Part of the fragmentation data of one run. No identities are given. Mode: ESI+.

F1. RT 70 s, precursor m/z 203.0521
84.9602  8, 105.0703  5, 107.0860  6, 128.9505  7, 130.9665  5, 143.9967  6, 147.1169  4, 148.9772  8, 159.1209  6, 203.0526  100

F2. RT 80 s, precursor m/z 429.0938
118.9718  5, 120.9873  5, 147.0392  10, 161.0184  51, 175.0342  8, 191.0290  9, 217.0469  2, 229.1012  8, 237.0005  5, 237.0343  100

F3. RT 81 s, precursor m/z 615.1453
129.0224  16, 132.9807  29, 147.0326  21, 150.9915  34, 190.9861  25, 208.9968  39, 231.0172  18, 249.0278  100, 307.0330  68, 423.0818  37

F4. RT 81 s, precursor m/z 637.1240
154.9627  14, 223.0612  37, 252.9989  36, 271.0096  71, 293.0314  42, 307.0466  14, 311.0408  90, 369.0475  72, 387.0578  24, 445.0647  100

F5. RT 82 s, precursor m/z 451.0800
120.9877  6, 154.9687  7, 161.0185  19, 197.0162  31, 201.0105  8, 215.0529  7, 237.0343  14, 259.0165  100, 269.0934  9, 277.0597  7

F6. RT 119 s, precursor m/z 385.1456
94.0602  2, 203.0524  45, 253.0757  6, 385.1462  100

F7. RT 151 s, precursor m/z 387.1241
137.0598  7, 147.0440  11, 165.0546  35, 175.0390  9, 189.0545  10, 193.0495  100, 203.0524  6, 207.0651  37, 211.0599  9, 225.0757  9

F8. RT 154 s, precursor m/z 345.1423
163.0602  45, 327.1312  10, 345.1429  100

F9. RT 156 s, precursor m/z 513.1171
95.0862  2, 185.0423  6, 233.0421  3, 337.0889  100, 445.1315  42, 513.1237  11

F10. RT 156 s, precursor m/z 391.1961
149.0233  43, 167.0343  4, 229.1413  1, 296.9057  1, 391.1962  100

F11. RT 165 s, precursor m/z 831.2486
215.0318  10, 217.0470  17, 227.0901  4, 233.0417  5, 265.0685  4, 379.1010  8, 427.1207  100, 427.1906  7, 429.1355  7, 589.1694  5

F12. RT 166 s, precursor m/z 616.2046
149.0597  8, 177.0545  23, 191.0706  6, 195.0650  16, 209.0807  100, 373.1826  3, 374.1858  3

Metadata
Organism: Stachytarpheta cayennensis
Instrument: Q Exactive
Extract: methanol-water (4:1)
Latitude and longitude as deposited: 21.62 N, 158.02 W
Material: plant
Method: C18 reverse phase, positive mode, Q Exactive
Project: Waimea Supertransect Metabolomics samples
